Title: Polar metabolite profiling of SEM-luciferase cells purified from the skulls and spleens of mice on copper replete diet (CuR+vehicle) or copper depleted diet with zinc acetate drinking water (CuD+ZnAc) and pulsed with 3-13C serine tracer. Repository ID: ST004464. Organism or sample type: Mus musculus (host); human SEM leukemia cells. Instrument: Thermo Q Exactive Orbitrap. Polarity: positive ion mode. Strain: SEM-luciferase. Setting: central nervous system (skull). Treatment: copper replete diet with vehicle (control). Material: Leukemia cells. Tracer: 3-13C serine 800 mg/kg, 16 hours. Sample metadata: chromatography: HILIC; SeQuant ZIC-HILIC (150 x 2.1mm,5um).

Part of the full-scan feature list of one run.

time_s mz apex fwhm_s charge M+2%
200 771.539 1.0e5 10 - -
201 311.173 3.4e5 13 - -
201 72.049 1.9e5 72 - -
201 370.312 1.9e5 48 - -
201 139.050 1.8e5 60 - -
201 257.107 1.8e5 13 - -
201 169.060 1.4e5 31 - -
201 147.080 1.1e5 9 - -
201 414.028 1.1e5 8 - -
203 184.096 6.1e5 50 - -
203 280.153 2.5e5 55 - -
203 235.003 2.5e5 9 - -
203 350.289 2.3e5 63 - -
203 297.230 2.1e5 46 - -
203 230.134 1.9e5 28 - -
203 87.623 1.9e5 13 - -
203 692.372 1.6e5 11 - -
203 743.507 1.6e5 16 - -
203 239.123 1.5e5 32 - -
203 150.127 1.5e5 14 - -
203 377.306 1.3e5 11 - -
203 771.576 1.3e5 23 - -
204 205.084 4.6e5 80 - -
204 270.095 4.5e5 78 - -
204 127.086 4.2e5 15 - -
204 215.136 3.9e5 55 - -
204 299.150 1.4e5 10 - -
204 174.127 1.4e5 8 - -
204 271.087 1.2e5 7 - -
205 413.946 2.2e5 13 - -
205 309.215 1.6e5 8 - -
205 502.213 1.2e5 15 - -
206 489.331 1.7e5 23 - -
207 239.171 4.4e5 20 - -
208 155.106 2.3e5 34 - -
208 165.017 1.6e5 61 - -
208 184.180 1.4e5 14 - -
209 198.086 6.3e5 56 - -
209 296.246 1.6e5 11 - -
209 297.123 1.6e5 24 - -
209 176.091 1.5e5 6 - -
209 193.001 1.4e5 10 - -
209 384.291 1.3e5 13 - -
209 333.285 1.3e5 21 - -
211 202.106 1.3e6 57 - -
211 203.061 2.3e5 49 - -
211 565.328 1.7e5 10 - -
211 125.082 1.6e5 8 - -
211 343.279 1.5e5 8 - -
211 290.259 1.5e5 17 - -
211 188.127 1.3e5 11 - -
212 255.037 1.1e6 14 - -
212 98.071 5.5e5 5 - -
212 97.076 3.4e5 17 - -
212 220.106 2.0e5 22 - -
212 95.060 1.5e5 8 - -
212 138.066 1.5e5 20 - -
212 609.354 1.5e5 13 - -
212 246.108 1.5e5 15 - -
212 773.556 1.3e5 11 - -
213 172.060 3.2e5 20 - -
213 198.148 3.0e5 56 - -
213 428.223 1.7e5 9 - -
213 326.132 1.6e5 21 - -
213 396.957 1.4e5 20 - -
213 484.224 1.4e5 10 - -
213 179.063 1.2e5 10 - -
214 150.112 1.2e6 28 - -
214 270.053 3.7e5 36 - -
214 174.075 1.6e5 15 - -
214 131.085 1.4e5 8 - -
214 445.151 1.2e5 9 - -
214 210.183 1.2e5 14 - -
214 124.039 1.0e5 8 - -
215 276.171 3.5e5 20 - -
215 267.187 2.4e5 84 - -
215 254.102 2.4e5 55 - -
215 166.077 2.4e5 16 - -
215 299.150 1.7e5 58 - -
215 203.110 1.5e5 29 - -
215 87.623 1.4e5 17 - -
215 156.138 1.4e5 14 - -
215 244.148 1.4e5 24 - -
215 116.143 1.0e5 8 - -
216 234.144 1.6e5 41 - -
216 234.155 1.4e5 7 - -
216 295.215 1.2e5 9 - -
216 368.405 1.2e5 13 - -
218 229.150 9.9e5 22 - -
218 162.075 4.4e5 23 - -
218 150.127 1.7e5 7 - -
218 230.170 1.5e5 16 - -
219 143.081 1.1e6 15 - -
219 299.246 1.9e5 13 - -
219 380.318 1.8e5 29 - -
219 330.104 1.7e5 18 - -
219 174.112 1.6e5 40 - -
220 120.075 3.2e5 10 - -
220 658.476 1.4e5 10 - -
221 461.181 2.0e5 94 - -
221 210.132 1.7e5 7 - -
221 295.142 1.4e5 17 - -
221 117.102 1.3e5 5 - -
221 796.510 1.3e5 11 - -
221 87.175 1.0e5 9 - -
222 283.069 2.2e5 89 - -
222 145.096 1.6e5 39 - -
222 204.085 1.4e5 17 - -
222 775.572 1.3e5 22 - -
222 457.277 1.1e5 13 - -
223 593.995 4.3e5 18 - -
223 315.040 1.5e5 8 - -
223 366.354 1.2e5 11 - -
224 562.024 4.7e5 26 - -
224 158.117 3.5e5 24 - -
224 340.332 2.8e5 38 - -
224 271.067 1.1e5 11 - -
224 84.284 1.1e5 32 - -
226 246.127 2.1e5 22 - -
226 115.063 2.1e5 11 - -
227 149.059 1.1e6 29 - -
227 190.085 8.2e5 28 1 -
227 166.078 7.2e5 14 - -
227 207.111 5.1e5 24 - -
227 166.095 3.4e5 23 - -
227 166.142 2.1e5 30 - -
227 285.196 1.6e5 37 - -
227 186.148 1.2e5 7 - -
227 238.085 1.2e5 9 - -
227 362.141 1.1e5 11 - -
228 126.100 1.1e6 29 - -
228 146.980 9.6e5 56 - -
228 121.077 2.8e5 28 - -
228 226.079 2.2e5 21 - -
228 112.039 1.9e5 22 - -
228 333.285 1.7e5 22 - -
228 736.542 1.3e5 8 - -
228 114.072 1.3e5 18 - -
228 773.556 1.2e5 9 - -
229 128.101 7.5e5 28 - -
229 111.081 5.7e5 29 - -
229 131.049 4.6e5 26 - -
229 454.108 4.0e5 18 - -
229 369.332 2.8e5 49 - -
229 152.107 2.3e5 32 - -
229 119.072 2.3e5 22 - -
229 284.285 1.9e5 48 - -
229 77.038 1.9e5 26 - -
229 105.069 1.7e5 7 - -
229 355.323 1.7e5 46 - -
229 489.331 1.6e5 20 - -
229 75.099 1.5e5 11 - -
229 192.138 1.4e5 9 - -
229 145.083 1.3e5 11 - -
229 334.296 1.3e5 32 - -
229 87.623 1.2e5 17 - -
229 421.312 1.1e5 17 - -
229 184.180 1.1e5 30 - -
230 120.085 4.9e5 26 - -
230 167.083 4.4e5 23 - -
230 334.099 3.9e5 24 - -
230 107.049 3.6e5 22 - -
230 120.084 3.6e5 31 - -
230 120.044 3.3e5 84 - -
230 91.054 2.1e5 32 - -
230 537.158 1.7e5 10 - -
230 563.027 1.6e5 23 - -
230 254.205 1.4e5 19 - -
230 120.087 1.3e5 11 - -
231 166.079 7.0e5 24 - -
231 166.079 5.6e5 7 - -
231 197.128 1.8e5 20 - -
231 171.102 1.4e5 16 - -
231 117.102 1.3e5 29 - -
232 120.076 4.6e5 16 - -
232 120.077 3.3e5 13 - -
232 148.075 2.0e5 25 - -
232 311.025 1.6e5 18 - -
232 419.090 1.6e5 13 - -
232 381.152 1.4e5 18 - -
232 179.063 1.4e5 44 - -
232 175.115 1.3e5 10 - -
234 496.309 1.5e5 11 - -
234 524.337 1.4e5 11 - -
235 262.157 1.2e6 24 1 -
235 144.080 8.8e5 25 - -
235 256.257 2.3e5 78 - -
235 219.054 1.8e5 52 - -
235 166.144 1.8e5 11 - -
235 121.064 1.5e5 22 - -
235 199.115 1.5e5 13 - -
235 120.116 1.4e5 17 - -
235 162.091 1.3e5 20 - -
235 718.505 1.2e5 13 - -
236 652.376 2.4e5 15 - -
236 217.067 1.4e5 21 - -
236 682.452 1.4e5 9 - -
236 297.123 1.4e5 25 - -
236 143.117 1.3e5 10 - -
237 111.055 1.6e5 20 - -
237 95.060 1.5e5 17 - -
237 168.065 1.4e5 36 - -
237 814.940 1.4e5 31 - -
237 87.510 1.1e5 37 - -
238 166.080 4.4e5 5 - -
238 310.298 3.2e5 39 - -
238 648.345 1.6e5 16 - -
238 319.006 1.3e5 13 - -
238 702.504 1.3e5 16 - -
238 347.092 1.1e5 16 - -
238 150.127 1.1e5 21 - -
239 89.997 8.8e5 62 - -
239 89.995 7.5e5 62 - -
239 90.108 2.5e5 67 - -
239 396.957 2.0e5 36 - -
239 90.107 1.9e5 80 - -
239 413.759 1.6e5 31 - -
239 238.085 1.3e5 11 - -
239 492.956 1.2e5 9 - -
240 213.096 1.1e5 9 - -
242 125.070 3.9e5 18 - -
242 380.945 2.3e5 44 - -
242 773.592 1.5e5 24 - -
242 414.204 1.5e5 9 - -
242 506.224 1.4e5 37 - -
242 173.132 1.2e5 13 - -
242 444.354 1.2e5 9 - -
243 420.296 1.7e5 49 - -
243 413.753 1.5e5 14 - -
243 152.070 1.4e5 48 - -
243 164.073 1.3e5 15 - -
243 502.213 1.3e5 28 - -
243 142.122 1.3e5 11 - -
243 200.183 1.2e5 26 - -
243 414.037 1.2e5 8 - -
243 200.127 1.1e5 29 - -
243 343.279 1.0e5 7 - -
244 137.045 1.3e6 5 - -
244 148.096 3.7e5 23 - -
244 413.946 2.9e5 40 - -
244 816.610 1.5e5 31 - -
244 174.112 1.3e5 17 - -
244 244.148 1.2e5 15 - -
244 199.143 1.2e5 11 - -
244 256.169 1.0e5 21 - -
245 159.156 1.3e5 24 - -
245 752.373 1.2e5 21 - -
245 328.991 1.0e5 15 - -
247 207.015 1.3e5 14 - -
248 186.112 1.1e5 8 - -
250 132.096 2.5e5 7 - -
251 813.651 1.5e5 14 - -
251 136.075 1.4e5 22 - -
251 97.076 1.3e5 10 - -
251 537.157 1.3e5 13 - -
251 227.135 1.1e5 17 - -
252 180.145 1.3e5 7 - -
252 151.096 1.2e5 11 - -
252 381.151 1.0e5 21 - -
253 85.028 4.7e5 8 - -
253 142.062 2.0e5 14 - -
254 188.127 1.5e5 17 - -
255 173.091 7.1e5 23 - -
255 162.112 2.1e5 19 - -
255 417.974 1.9e5 22 - -
255 414.209 1.7e5 60 - -
255 145.985 1.4e5 33 - -
255 115.086 1.4e5 11 - -
255 489.331 1.2e5 8 - -
257 171.076 3.5e5 49 - -
257 379.953 3.2e5 64 - -
257 204.198 2.7e5 26 - -
257 413.946 2.6e5 17 - -
257 103.500 1.8e5 78 - -
257 395.973 1.7e5 36 - -
257 414.029 1.6e5 16 - -
257 222.119 1.4e5 13 - -
257 116.106 1.3e5 9 - -
257 299.246 1.2e5 9 - -
257 604.319 1.1e5 8 - -
258 204.137 2.2e5 18 - -
258 204.201 2.1e5 21 - -
258 204.104 1.5e5 14 - -
258 492.956 1.5e5 21 - -
258 115.050 1.3e5 7 - -
258 116.143 1.2e5 40 - -
259 144.101 9.7e5 34 - -
259 205.119 3.5e5 26 - -
259 145.049 3.1e5 22 - -
259 204.044 2.7e5 18 - -
259 156.065 2.6e5 21 - -
259 174.075 1.2e5 16 - -
259 182.190 1.0e5 7 - -
260 134.106 3.2e5 38 - -
260 138.121 2.1e5 29 - -
260 282.269 2.0e5 15 - -
260 254.205 1.6e5 24 - -
260 144.174 1.5e5 9 - -
260 90.217 1.1e5 59 - -
260 156.101 1.1e5 14 - -
260 362.141 1.1e5 14 - -
260 87.510 1.0e5 9 - -
260 87.623 1.0e5 24 - -
261 146.980 1.3e6 49 - -
261 138.115 8.2e5 39 - -
261 102.054 7.1e5 26 - -
261 556.408 1.6e5 17 - -
261 207.128 1.4e5 18 - -
261 172.096 1.4e5 28 - -
261 91.106 1.3e5 9 - -
261 512.382 1.2e5 28 - -
261 163.147 1.2e5 17 - -
262 85.028 6.5e5 13 - -
262 141.065 3.6e5 18 - -
262 506.224 1.1e5 9 - -
263 204.131 9.5e5 24 - -
263 204.129 6.9e5 22 - -
263 202.070 6.0e5 19 - -
263 205.118 4.7e5 15 - -
263 204.105 2.3e5 17 - -
263 204.140 2.2e5 7 - -
263 192.064 2.0e5 28 - -
263 182.080 1.8e5 47 - -
263 295.142 1.4e5 34 - -
263 244.148 1.3e5 7 - -
263 75.099 1.2e5 9 - -
263 366.353 1.2e5 14 - -
263 730.504 1.2e5 9 - -
265 204.111 1.2e6 24 - -
265 345.070 5.5e5 11 - -
265 132.096 4.9e5 22 - -
265 204.134 4.0e5 21 - -
265 132.105 2.9e5 32 - -
265 144.065 2.9e5 24 - -
265 271.030 2.5e5 19 - -
265 132.108 2.0e5 22 - -
265 150.112 1.3e5 11 - -
265 217.115 1.3e5 13 - -
265 132.065 1.2e5 11 - -
266 206.125 1.0e6 24 - -
266 209.090 6.5e5 22 - -
266 398.955 5.2e5 15 - -
266 407.162 2.7e5 14 - -
266 240.191 1.7e5 28 - -
266 228.228 1.5e5 23 - -
266 186.148 1.4e5 34 - -
266 142.049 1.4e5 13 - -
266 132.061 1.4e5 13 - -
267 192.086 8.7e5 22 - -
267 173.128 4.0e5 26 - -
267 204.042 2.3e5 29 - -
267 136.111 1.8e5 75 - -
267 201.086 1.6e5 47 - -
267 132.142 1.6e5 23 - -
267 297.123 1.6e5 16 - -
267 347.061 1.5e5 16 - -
267 142.122 1.5e5 9 - -
267 123.080 1.4e5 30 - -
267 419.090 1.4e5 9 - -
267 95.060 1.3e5 8 - -
267 172.060 1.3e5 10 - -
267 285.196 1.2e5 7 - -
267 180.145 1.0e5 6 - -
268 330.046 3.0e5 10 - -
268 213.121 2.3e5 19 - -
268 114.054 2.3e5 31 - -
268 158.080 1.5e5 34 - -
268 210.110 1.5e5 7 - -
268 291.050 1.2e5 9 - -
269 253.098 1.2e6 173 - -
269 133.098 2.9e5 24 - -
269 201.051 2.6e5 11 - -
269 193.001 2.0e5 49 - -
269 489.331 1.9e5 8 - -
269 543.998 1.5e5 28 - -
269 186.112 1.4e5 13 - -
270 248.143 1.1e6 25 - -
270 119.083 1.1e6 6 - -
270 528.040 9.4e5 31 1 -
270 491.953 6.6e5 111 - -
270 228.095 4.3e5 18 - -
270 364.971 4.1e5 22 - -
270 90.547 3.8e5 32 - -
270 435.913 3.4e5 32 - -
270 319.006 3.0e5 11 - -
270 90.546 3.0e5 37 - -
270 436.906 2.9e5 26 - -
270 869.915 2.3e5 13 - -
270 227.099 2.2e5 25 - -
270 696.987 2.0e5 19 - -
270 180.101 1.9e5 15 - -
270 283.028 1.9e5 9 - -
270 420.127 1.8e5 28 - -
270 722.474 1.8e5 19 - -
270 90.659 1.5e5 27 - -
270 87.623 1.4e5 16 - -
270 652.377 1.3e5 9 - -
270 535.057 1.2e5 9 - -
270 794.515 1.2e5 8 - -
270 167.092 1.1e5 11 - -
